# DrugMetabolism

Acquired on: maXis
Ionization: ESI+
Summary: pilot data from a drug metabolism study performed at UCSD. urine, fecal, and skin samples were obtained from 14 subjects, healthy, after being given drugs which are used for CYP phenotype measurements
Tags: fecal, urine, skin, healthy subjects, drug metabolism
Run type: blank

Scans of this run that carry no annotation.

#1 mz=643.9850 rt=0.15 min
> 50 %: 337.101; 394.821; 473.025; 487.028; 571.010; 640.991 | 15–50 %: 196.870; 227.049; 315.114; 330.842; 332.144; 334.091; 365.137; 367.071; 407.057; 435.045; 462.921; 514.917; 522.893; 539.591; 574.354

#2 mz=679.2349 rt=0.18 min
> 50 %: 365.137 | 15–50 %: 337.103; 366.138 | ≤ 15 %: 338.106

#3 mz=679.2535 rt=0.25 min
> 50 %: 337.104; 365.137 | 15–50 %: 338.108; 366.139 | ≤ 15 %: 365.176; 425.008; 475.005; 633.228

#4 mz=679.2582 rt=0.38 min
> 50 %: 365.137 | 15–50 %: 337.105; 366.138 | ≤ 15 %: 338.102

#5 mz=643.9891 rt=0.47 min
> 50 %: 334.098 | 15–50 %: 149.045; 297.000; 315.110; 322.148; 335.826; 337.100; 365.096; 417.046; 442.991; 476.070; 492.319; 496.371; 522.861; 551.943; 578.526; 602.996; 641.018

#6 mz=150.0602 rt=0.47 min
> 50 %: 105.027; 150.059 | 15–50 %: 131.991

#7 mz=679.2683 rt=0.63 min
> 50 %: 337.102; 365.132 | 15–50 %: 366.138 | ≤ 15 %: 338.093

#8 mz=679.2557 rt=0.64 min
> 50 %: 337.103; 365.137 | 15–50 %: 338.102; 366.143 | ≤ 15 %: 367.078; 367.144; 470.892; 590.350; 622.024

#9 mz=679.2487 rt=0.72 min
> 50 %: 365.138 | 15–50 %: 337.103 | ≤ 15 %: 338.109; 366.134; 367.141

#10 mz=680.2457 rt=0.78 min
> 50 %: 365.135 | 15–50 %: 337.109; 366.138 | ≤ 15 %: 338.108; 339.107

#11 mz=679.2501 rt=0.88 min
> 50 %: 365.136 | 15–50 %: 337.103; 366.140 | ≤ 15 %: 338.077; 367.136

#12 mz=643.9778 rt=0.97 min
> 50 %: 155.986; 262.095; 283.028; 337.100; 386.771; 432.936; 443.028; 446.853; 459.001; 486.086; 492.030; 496.077; 497.084; 502.075; 513.803; 518.006; 532.944; 537.560; 553.408; 554.207; 565.797; 585.953

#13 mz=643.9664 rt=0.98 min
> 50 %: 180.950; 200.070; 295.953; 332.139; 334.091; 337.103; 364.908; 393.016; 442.863; 507.528; 522.427; 564.084; 568.991; 573.108; 581.124; 622.031 | 15–50 %: 150.061; 233.088; 305.132; 330.918; 474.790; 486.932

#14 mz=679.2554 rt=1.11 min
> 50 %: 337.105; 365.134 | 15–50 %: 338.106; 366.139 | ≤ 15 %: 311.028; 366.101; 550.924

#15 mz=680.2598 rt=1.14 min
> 50 %: 365.136 | 15–50 %: 337.103; 366.136 | ≤ 15 %: 338.108; 367.147

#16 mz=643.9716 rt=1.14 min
> 50 %: 149.059; 316.119; 337.094; 491.037 | 15–50 %: 304.892; 332.146; 397.993; 415.883; 415.980; 445.111; 460.095; 469.049; 488.003; 530.018; 549.156; 554.501; 556.575; 557.958; 600.725; 618.922; 622.020; 641.509

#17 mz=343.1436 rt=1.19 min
> 50 %: 163.072 | 15–50 %: 164.074 | ≤ 15 %: 105.028; 171.974; 265.020; 298.128; 311.016; 313.021; 314.896; 341.270

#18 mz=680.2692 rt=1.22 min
> 50 %: 365.137 | 15–50 %: 337.104; 366.136 | ≤ 15 %: 338.116

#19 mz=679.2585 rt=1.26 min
> 50 %: 337.106; 365.135 | 15–50 %: 366.138 | ≤ 15 %: 338.108; 492.986; 608.123

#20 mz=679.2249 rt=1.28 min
> 50 %: 337.104; 365.133 | 15–50 %: 366.139 | ≤ 15 %: 338.109; 341.082; 402.009; 503.487; 537.928; 547.018; 637.527

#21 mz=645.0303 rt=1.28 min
> 50 %: 331.026; 337.105; 338.104; 415.967; 463.910 | 15–50 %: 252.899; 256.922; 309.041; 332.144; 419.039; 421.016; 459.366; 558.852; 596.039; 616.868; 622.006

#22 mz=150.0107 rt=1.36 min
> 50 %: 105.025; 136.029 | 15–50 %: 80.988; 109.014

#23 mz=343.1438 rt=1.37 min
> 50 %: 163.070 | 15–50 %: 164.073 | ≤ 15 %: 105.028; 149.050; 225.106; 264.910; 265.937; 341.259

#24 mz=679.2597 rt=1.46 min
> 50 %: 365.136 | 15–50 %: 337.102; 338.106 | ≤ 15 %: 366.137

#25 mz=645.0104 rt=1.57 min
> 50 %: 149.048; 334.093; 337.101; 645.015 | 15–50 %: 149.021; 241.140; 304.915; 309.031; 337.050; 366.148; 373.077; 387.249; 398.370; 406.010; 413.391; 416.016; 456.911; 533.781; 569.889; 597.956; 600.546; 641.875

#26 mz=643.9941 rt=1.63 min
> 50 %: 337.104; 549.159; 640.995; 641.502 | 15–50 %: 258.015; 268.879; 334.108; 335.094; 348.140; 404.930; 410.794; 429.981; 436.068; 461.122; 462.948; 491.030; 497.704; 533.498; 553.700; 595.292; 622.017; 631.016

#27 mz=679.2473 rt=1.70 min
> 50 %: 337.100; 365.135 | 15–50 %: 338.104; 366.138 | ≤ 15 %: 339.106; 643.118

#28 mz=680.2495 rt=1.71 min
> 50 %: 365.136 | 15–50 %: 337.100; 366.149 | ≤ 15 %: 338.109; 367.136

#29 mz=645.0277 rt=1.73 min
> 50 %: 337.105 | 15–50 %: 149.046; 239.004; 248.013; 254.920; 312.947; 315.121; 365.125; 375.986; 379.963; 413.039; 433.830; 490.050; 527.521; 550.879; 554.425; 569.881; 596.303 | ≤ 15 %: 399.084; 521.973; 551.053

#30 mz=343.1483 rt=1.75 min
> 50 %: 163.073 | 15–50 %: 105.027; 164.077 | ≤ 15 %: 106.041; 149.060; 250.944; 253.997; 282.090; 287.146; 295.000; 301.000; 303.228; 320.972; 331.214; 331.915; 341.262

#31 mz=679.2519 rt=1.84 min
> 50 %: 365.136 | 15–50 %: 337.103; 338.108; 366.137 | ≤ 15 %: 367.145

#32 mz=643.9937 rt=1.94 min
> 50 %: 264.863; 337.102; 345.179; 394.956; 399.081; 640.995 | 15–50 %: 261.976; 334.101; 371.100; 389.030; 416.975; 460.147; 466.808; 490.905; 525.595; 537.881; 542.011; 547.995; 551.329; 565.557; 596.315; 627.076

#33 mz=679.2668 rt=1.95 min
> 50 %: 337.105; 365.136 | 15–50 %: 366.138 | ≤ 15 %: 296.931; 335.114; 338.111; 343.758; 346.048; 367.140; 517.310; 542.718

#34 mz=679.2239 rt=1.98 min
> 50 %: 337.104; 365.136 | ≤ 15 %: 238.934; 338.109; 366.136

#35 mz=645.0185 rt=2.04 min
> 50 %: 149.053; 337.111; 442.940; 447.866; 488.045; 519.061; 525.421; 581.424; 586.998 | 15–50 %: 282.077; 315.116; 333.150; 366.135; 373.956; 378.996; 431.127; 431.228; 436.959; 488.539; 551.289; 573.235; 584.876

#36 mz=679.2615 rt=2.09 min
> 50 %: 365.135 | 15–50 %: 337.106; 366.140 | ≤ 15 %: 338.112; 365.178

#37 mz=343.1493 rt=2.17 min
> 50 %: 163.071 | 15–50 %: 164.073 | ≤ 15 %: 105.027; 149.053; 163.039; 163.094; 182.861; 225.976; 265.016; 272.045; 341.270

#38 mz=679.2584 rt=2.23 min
> 50 %: 365.135 | 15–50 %: 337.105; 366.143 | ≤ 15 %: 338.107

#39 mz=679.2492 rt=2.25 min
> 50 %: 365.136 | 15–50 %: 337.106; 338.108; 366.143

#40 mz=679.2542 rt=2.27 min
> 50 %: 365.135 | 15–50 %: 337.107; 366.139 | ≤ 15 %: 338.105; 367.142; 371.021

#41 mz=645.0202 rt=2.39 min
> 50 %: 337.099; 645.011 | 15–50 %: 149.056; 172.024; 261.100; 301.095; 315.126; 332.060; 352.425; 359.051; 360.888; 383.092; 406.959; 416.042; 471.110; 511.978; 550.445; 567.015; 585.775; 597.065; 597.599; 609.316

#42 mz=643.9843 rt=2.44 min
> 50 %: 227.079; 334.092; 366.142; 405.022; 602.018 | 15–50 %: 244.878; 248.928; 285.177; 328.105; 332.068; 366.892; 370.942; 400.102; 503.029; 512.010; 561.989; 586.856; 597.051; 603.020; 609.315; 610.316; 641.509

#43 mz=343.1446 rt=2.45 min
> 50 %: 163.072 | 15–50 %: 105.030 | ≤ 15 %: 164.073; 260.074; 282.008; 296.953

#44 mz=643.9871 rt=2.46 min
> 50 %: 285.962; 338.114; 502.440; 506.048; 602.035; 609.292; 622.029; 641.003 | 15–50 %: 285.176; 289.071; 390.892; 390.965; 438.111; 457.064; 493.133; 495.946; 514.197; 514.945; 533.084; 565.024; 569.055; 641.502

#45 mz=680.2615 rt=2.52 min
> 50 %: 337.104; 365.134 | 15–50 %: 366.140 | ≤ 15 %: 338.104; 365.085

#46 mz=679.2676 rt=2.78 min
> 50 %: 337.104; 365.134 | 15–50 %: 338.104; 366.136 | ≤ 15 %: 339.113; 367.139

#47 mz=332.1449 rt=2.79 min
> 50 %: 149.055 | 15–50 %: 150.061 | ≤ 15 %: 149.008; 163.074; 182.926; 193.037; 267.083; 305.964

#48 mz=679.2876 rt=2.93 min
> 50 %: 337.103; 365.136 | 15–50 %: 366.137 | ≤ 15 %: 338.111; 367.146

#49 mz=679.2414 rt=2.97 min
> 50 %: 365.135 | 15–50 %: 337.103; 366.138 | ≤ 15 %: 338.110; 367.140

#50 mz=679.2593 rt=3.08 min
> 50 %: 337.103; 365.137 | 15–50 %: 366.141 | ≤ 15 %: 338.107

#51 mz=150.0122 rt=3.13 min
> 50 %: 105.027 | 15–50 %: 105.959; 106.031; 150.014 | ≤ 15 %: 132.080; 142.962

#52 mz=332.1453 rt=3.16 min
> 50 %: 149.057 | ≤ 15 %: 105.026; 136.981; 150.063; 163.067; 178.997; 209.051; 220.043; 223.112; 235.058; 250.148; 260.949; 261.087; 264.957; 267.056; 275.131; 282.038; 297.068; 312.880

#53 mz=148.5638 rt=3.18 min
> 50 %: 105.029 | 15–50 %: 124.005 | ≤ 15 %: 132.002

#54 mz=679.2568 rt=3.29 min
> 50 %: 365.136 | 15–50 %: 337.103; 366.141 | ≤ 15 %: 338.102

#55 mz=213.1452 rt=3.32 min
> 50 %: 213.145 | 15–50 %: 105.030 | ≤ 15 %: 93.064; 149.054; 150.056; 153.089; 172.952; 193.154; 197.035; 203.077; 209.042; 209.062

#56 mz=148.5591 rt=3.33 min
> 50 %: 105.026 | 15–50 %: 96.989

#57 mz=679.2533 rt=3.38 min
> 50 %: 337.105; 365.135 | 15–50 %: 366.141 | ≤ 15 %: 338.108

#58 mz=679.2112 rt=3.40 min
> 50 %: 365.135 | 15–50 %: 337.103; 366.137 | ≤ 15 %: 337.141; 338.108; 367.143

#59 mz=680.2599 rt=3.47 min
> 50 %: 365.135 | 15–50 %: 337.102; 366.137 | ≤ 15 %: 338.108

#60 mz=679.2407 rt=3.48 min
> 50 %: 337.105; 365.134 | 15–50 %: 338.108; 366.136 | ≤ 15 %: 367.147

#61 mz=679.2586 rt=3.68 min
> 50 %: 337.104; 365.136 | 15–50 %: 366.139 | ≤ 15 %: 338.110; 467.367

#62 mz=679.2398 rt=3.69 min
> 50 %: 365.135 | 15–50 %: 337.104; 366.137 | ≤ 15 %: 338.105

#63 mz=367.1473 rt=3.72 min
> 50 %: 365.137
